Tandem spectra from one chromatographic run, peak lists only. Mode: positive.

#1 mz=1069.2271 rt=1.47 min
139.0384:100 163.0382:42 307.0797:32 153.0175:26 425.0885:20 467.0968:16 455.0976:15 593.1286:14 275.0544:14 437.0854:13

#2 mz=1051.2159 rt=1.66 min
291.0861:100 139.0382:54 333.0575:22 123.0434:19 165.0555:17 153.0174:17 163.0399:14 292.0887:12 147.0429:10 334.0668:7

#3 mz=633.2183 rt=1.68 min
139.0383:100 291.0862:87 123.0435:32 165.0535:27 292.0895:17 147.0444:10 207.0631:10 140.0411:8 169.0489:4 166.0566:4

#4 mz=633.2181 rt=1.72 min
139.0385:100 291.0856:84 165.0546:29 123.0444:29 292.0878:20 313.0558:15 207.0650:14 147.0434:11 140.0432:9 295.0449:6

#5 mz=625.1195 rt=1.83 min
622.0287:100 623.0321:21 540.0056:12 477.9896:5 558.0159:5 475.9937:3 393.9700:3 455.9856:2 413.9753:2

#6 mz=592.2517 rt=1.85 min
250.1065:100 205.0500:34 418.1497:20 327.0880:17 177.0547:17 262.1081:16 139.0392:14 127.0385:13 400.1416:13 287.0541:12

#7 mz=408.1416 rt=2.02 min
241.0764:100 232.0708:82 217.0690:47 320.1069:36 166.0445:32 204.0618:22 287.0663:14 223.0677:14 153.0421:14 195.0867:13

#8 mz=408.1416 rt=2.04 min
241.0763:100 232.0712:100 217.0687:47 320.1057:26 204.0615:25 166.0448:18 287.0650:16 195.0869:15 194.0783:15 175.0493:14

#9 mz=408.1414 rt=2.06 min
232.0714:100 241.0762:96 217.0691:52 320.1058:30 204.0617:27 166.0446:23 223.0661:17 144.0367:17 175.0486:15 235.0806:13

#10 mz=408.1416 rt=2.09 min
232.0714:100 241.0763:100 217.0688:60 320.1065:28 166.0445:26 204.0615:22 194.0793:15 144.0365:15 287.0666:15 195.0874:15

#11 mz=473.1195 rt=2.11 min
315.0599:100 297.0488:90 84.9598:40 163.0383:28 195.0881:18 279.0406:15 316.0612:14 298.0521:11 102.9697:9 429.0745:6

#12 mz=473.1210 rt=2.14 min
315.0605:100 297.0493:68 84.9591:58 279.0394:20 163.0385:17 195.0844:11 316.0613:10 298.0546:8 102.9687:6 287.0699:4

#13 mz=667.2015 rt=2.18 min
315.0600:100 297.0502:65 279.0381:21 316.0662:14 195.0858:10 298.0545:8 473.1150:6 84.9590:4 622.0258:4 102.9711:4

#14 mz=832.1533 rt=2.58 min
211.1306:100 195.0880:23 644.0034:12 212.1319:10 196.0901:7 622.0488:4

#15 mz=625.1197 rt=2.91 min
622.0285:100 623.0316:23 540.0065:13 139.0381:9 477.9886:5 558.0161:4 277.0337:4 475.9921:3 393.9701:3 455.9873:2

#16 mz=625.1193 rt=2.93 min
622.0285:100 623.0319:20 540.0055:14 139.0384:9 477.9886:6 558.0157:5 277.0331:4 393.9707:3 475.9930:3 455.9873:3

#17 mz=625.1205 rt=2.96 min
622.0289:100 623.0320:20 540.0057:12 558.0185:5 477.9896:4 393.9689:3 475.9933:3 455.9867:3

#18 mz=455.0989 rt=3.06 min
139.0379:100 347.0422:27 365.0542:18 227.0218:11 123.0432:11 140.0410:9 209.0120:9 245.0314:8 329.0311:8 178.9993:8

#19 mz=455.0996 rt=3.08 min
139.0381:100 347.0429:21 365.0512:21 140.0418:13 227.0250:11 233.0408:8 123.0424:8 245.0322:7 178.9994:7 153.0189:6

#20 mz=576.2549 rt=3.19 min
250.1066:100 205.0493:41 177.0541:22 251.1108:19 313.0700:18 262.1078:12 384.1412:12 433.1115:9 283.0584:9 311.0935:8

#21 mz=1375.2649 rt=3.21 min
139.0383:100 459.0917:40 289.0697:40 151.0384:24 307.0806:10 460.0952:10 153.0171:8 140.0417:8 290.0730:6 152.0420:2

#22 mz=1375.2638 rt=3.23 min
139.0383:100 289.0701:32 459.0921:28 151.0383:22 153.0178:11 307.0806:8 460.0962:8 140.0414:8 290.0732:4 333.0620:3

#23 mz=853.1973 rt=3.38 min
139.0388:100 163.0381:48 667.1438:14 287.0542:13 140.0412:8 317.0668:8 529.1173:7 347.0590:7 511.1029:7 679.1365:5

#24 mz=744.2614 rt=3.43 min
250.1062:100 262.1066:58 205.0484:29 400.1380:24 570.1605:21 251.1094:20 263.1097:12 177.0553:10 139.0381:10 217.0485:8

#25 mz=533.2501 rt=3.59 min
311.1125:100 250.1064:51 205.0500:42 177.0535:18 262.1050:17 384.1420:12 312.1166:9 357.1189:9 139.0364:8 251.1097:8

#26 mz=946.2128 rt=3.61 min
139.0382:100 167.0334:27 289.0701:23 151.0383:20 140.0417:7 473.1071:7 290.0740:3 163.0381:3 307.0805:2 168.0357:2

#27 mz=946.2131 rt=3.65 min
139.0380:100 167.0339:41 151.0403:29 289.0706:24 153.0177:10 153.0582:10 140.0421:9 473.1062:9 333.0595:7 163.0375:7

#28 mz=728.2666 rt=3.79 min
250.1066:100 262.1066:85 384.1441:32 205.0503:30 554.1654:21 153.0186:15 251.1095:15 177.0520:10 339.0879:9 139.0362:9

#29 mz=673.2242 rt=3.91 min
165.0545:100 139.0383:67 175.1068:35 177.0538:21 158.0808:21 315.0841:19 167.0336:19 333.0922:18 499.1223:12 166.0586:11

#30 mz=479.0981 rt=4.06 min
206.0804:100 336.1919:97 317.0651:83 223.1077:80 319.1646:60 291.1700:51 160.0745:31 449.2759:26 177.1016:25 290.1863:25

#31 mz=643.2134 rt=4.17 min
165.0544:100 123.0434:93 149.0603:81 175.1067:80 317.1002:68 158.0804:46 177.0541:45 469.1113:23 299.0924:18 153.0147:12

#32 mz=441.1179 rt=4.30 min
139.0378:100 107.0486:91 167.0336:89 383.1492:16 439.2310:13 108.0527:9 157.0502:7 151.0378:7 229.0856:6 368.1217:5

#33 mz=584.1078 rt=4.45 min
139.0380:100 483.0567:26 501.0728:11 427.1042:10 565.1299:9 484.0668:9 465.0524:9 140.0422:7 261.0395:6 137.0584:6

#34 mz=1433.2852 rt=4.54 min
139.0383:100 579.1136:98 409.0916:46 379.0815:30 580.1176:29 391.0815:21 441.0819:16 529.1133:14 547.1228:13 153.0174:13

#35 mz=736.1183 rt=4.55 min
139.0379:100 147.0438:18 601.0936:18 241.0869:17 153.0182:13 483.0618:13 465.0510:12 140.0414:9 409.0975:8 617.0583:8

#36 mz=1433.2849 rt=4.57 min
139.0382:100 579.1130:78 409.0914:39 379.0815:29 580.1167:26 391.0804:17 441.0817:11 153.0170:11 547.1224:11 277.0697:11

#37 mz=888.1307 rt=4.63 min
147.0430:100 433.1119:34 287.0536:33 139.0378:27 309.0959:22 148.0473:11 153.0186:10 291.0863:9 434.1161:7 163.0394:6

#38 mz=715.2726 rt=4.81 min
139.0374:100 221.1145:42 163.0385:31 153.0165:24 151.0390:20 175.1074:19 579.1142:11 319.0822:11 233.1178:10 371.1478:9

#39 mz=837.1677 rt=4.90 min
139.0386:100 107.0481:32 257.0809:31 153.0168:14 365.0685:8 163.0367:7 151.0378:6 121.0243:6 393.0632:6 140.0374:6

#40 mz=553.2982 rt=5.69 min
553.2961:100 139.0383:6 184.0736:6 331.0928:6

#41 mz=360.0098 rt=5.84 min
344.0521:100 329.0294:47 328.0585:46 313.0332:32 343.0459:31 345.0533:21 301.0324:16 299.0550:16 315.0514:16 285.0373:15

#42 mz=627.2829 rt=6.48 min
627.2819:100 624.0364:17 567.2625:13 568.2660:5 625.0306:4 507.2404:3 569.2675:2 625.2631:2 542.0104:2 623.0291:2

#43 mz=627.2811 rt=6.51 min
627.2812:100 624.0338:39 567.2627:18 568.2565:8 625.0385:7 495.2375:4 507.2393:3 477.9912:3 560.0287:3 610.2701:3

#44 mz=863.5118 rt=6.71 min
863.5126:100 861.4951:49 535.2886:9 184.0755:8 860.4915:6 567.2751:5 569.2929:4 859.4867:4 351.1873:3

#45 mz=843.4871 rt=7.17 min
843.4880:100 184.0726:50 549.2603:11 535.2923:7 331.1908:5

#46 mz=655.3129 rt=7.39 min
655.3157:100 595.2884:13 596.2984:6 597.2901:3 627.2814:3

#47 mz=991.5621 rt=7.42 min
991.5626:100 697.3387:5

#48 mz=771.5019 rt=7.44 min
609.4551:100 610.4581:98 184.0733:94 583.2573:80 270.9823:53 515.1186:53

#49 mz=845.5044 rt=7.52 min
845.5054:100 184.0717:15 843.4871:12 313.2790:7 535.2930:7 365.2317:6 273.1882:6 551.2877:5 585.4444:5 659.3676:4

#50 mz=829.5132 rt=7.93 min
829.5080:100 184.0731:27 535.2928:17 313.2758:8 536.3002:5

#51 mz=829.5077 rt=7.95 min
829.5049:100 184.0716:15 535.2906:14 313.2737:3 536.2991:3

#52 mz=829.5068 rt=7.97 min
829.5080:100 535.2849:18 184.0731:14 536.2870:4 121.0999:2

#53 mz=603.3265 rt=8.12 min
579.2613:100 547.2350:85 519.2391:44 505.3494:28 603.3291:17 580.2544:17 520.2491:14 548.2405:12 474.2013:10 475.2159:8

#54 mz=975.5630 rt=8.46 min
975.5662:100 353.2663:9 644.0133:5 697.3574:4 681.3373:4

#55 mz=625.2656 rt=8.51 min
622.0289:100 623.0322:22 540.0057:13 558.0155:6 477.9879:5 393.9690:3 475.9924:3 455.9873:2 413.9782:2

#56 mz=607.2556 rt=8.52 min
607.2544:100 547.2363:34 548.2407:29 475.2180:13 579.2685:5 549.2402:5

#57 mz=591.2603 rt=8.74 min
591.2599:100 533.2524:11 531.2389:10 532.2452:8 589.2446:6 487.2473:5 534.2596:3 588.5531:2 488.2528:2 460.2297:2

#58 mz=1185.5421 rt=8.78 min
593.2764:100 594.2798:39 591.2589:10 595.2822:7 592.2644:6

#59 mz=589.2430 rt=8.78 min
533.2552:100 534.2586:20 505.2236:12 460.2249:11 461.2317:9 565.2808:8 564.2365:7 447.2179:6 492.2525:5 459.2180:3

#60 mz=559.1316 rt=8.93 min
559.1311:100 557.3905:5

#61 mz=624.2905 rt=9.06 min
622.0290:100 540.0051:10 477.9881:4 558.0160:3 475.9951:3 393.9692:2

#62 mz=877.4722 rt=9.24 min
877.4725:100 583.2524:11 621.2295:8 575.5103:4 584.2487:4

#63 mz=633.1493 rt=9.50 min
633.1504:100

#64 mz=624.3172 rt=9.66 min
621.3080:100 622.3109:54 622.0284:24 561.2867:23 562.2897:10 593.2769:3 461.2329:3 540.0056:2 563.2943:2

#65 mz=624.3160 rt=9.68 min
621.3079:100 622.3110:53 561.2867:27 622.0294:24 562.2896:12 593.2769:4 461.2331:3 540.0065:3 563.2918:2 460.2244:2

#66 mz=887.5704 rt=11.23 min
591.2609:100 609.2714:51 592.2640:38 887.5703:22 610.2723:21 608.2615:13 559.2356:12 549.2526:11 869.5560:11 531.2365:10

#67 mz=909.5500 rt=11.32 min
631.2534:100 909.5494:88 632.2568:31 537.2281:19 581.2198:18 587.2620:15 555.2348:14 613.2419:13 614.2427:13 538.2307:10

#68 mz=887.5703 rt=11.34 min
591.2610:100 609.2698:47 592.2635:40 887.5690:26 610.2740:21 608.2617:15 869.5584:11 531.2395:10 549.2477:10 593.2669:8

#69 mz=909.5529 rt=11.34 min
909.5505:100 631.2528:98 632.2540:47 537.2275:29 555.2394:25 613.2413:17 581.2120:12 587.2599:9 538.2294:7 839.6332:7

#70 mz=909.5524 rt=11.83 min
631.2524:100 909.5508:74 632.2563:39 613.2421:10 581.2112:9 587.2667:8 633.2617:8 555.2381:8 582.2185:8 317.8791:6

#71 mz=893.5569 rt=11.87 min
539.2426:100 540.2482:48 615.2584:35 893.5569:27 541.2499:11 616.2578:10 611.2773:8 741.5764:8 889.5737:5 610.2772:5

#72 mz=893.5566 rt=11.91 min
539.2416:100 540.2443:39 893.5547:34 615.2554:30 541.2466:10 616.2650:8 583.2318:4 741.5841:4 614.2489:3 617.2603:3

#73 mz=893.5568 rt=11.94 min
539.2416:100 540.2457:37 893.5543:31 615.2577:22 616.2608:13 541.2466:7 583.2329:6 614.2561:4 570.2570:2

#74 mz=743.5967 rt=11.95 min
743.5942:100 335.2198:44 741.5825:13 333.2042:10 336.2224:7 226.9537:4 368.9534:3

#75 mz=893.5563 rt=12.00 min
539.2417:100 540.2449:35 893.5529:31 615.2597:27 616.2603:10 541.2483:6 583.2297:5 614.2552:4

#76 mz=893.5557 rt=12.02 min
539.2419:100 540.2466:38 893.5568:28 615.2592:24 616.2614:8 541.2462:6 614.2468:3 583.2294:2

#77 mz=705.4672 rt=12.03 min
705.4650:100 690.8060:15 226.9513:12 317.8753:9 690.4656:9

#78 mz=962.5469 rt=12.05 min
539.2412:100 893.5560:66 615.2542:50 894.5610:38 540.2460:30 895.5707:17 616.2637:16 915.5411:14 916.5567:12 619.2222:8

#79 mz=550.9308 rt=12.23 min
298.3495:100

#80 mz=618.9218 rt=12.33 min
540.0053:100 615.5822:90 616.5825:57 558.0198:40 477.9935:38 173.9887:22 393.9695:20

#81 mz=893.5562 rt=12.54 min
539.2420:100 893.5573:52 540.2457:40 615.2604:35 616.2617:17 583.2336:5 541.2502:5 538.2418:4 617.2604:4 295.8978:3

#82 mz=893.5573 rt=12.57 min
539.2413:100 893.5580:54 615.2587:38 540.2443:33 616.2607:11 583.2368:8 614.2471:7 541.2570:5 584.2397:5 725.5773:5

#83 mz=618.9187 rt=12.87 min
540.0057:100 477.9861:49 615.5775:48 616.5853:34 558.0172:22

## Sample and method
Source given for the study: food metagenome
Mass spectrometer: maXis
Method: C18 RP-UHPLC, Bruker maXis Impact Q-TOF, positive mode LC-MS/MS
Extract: ethanol
Material: food and beverage
Title: Global Foodomics dataset 3500
Repository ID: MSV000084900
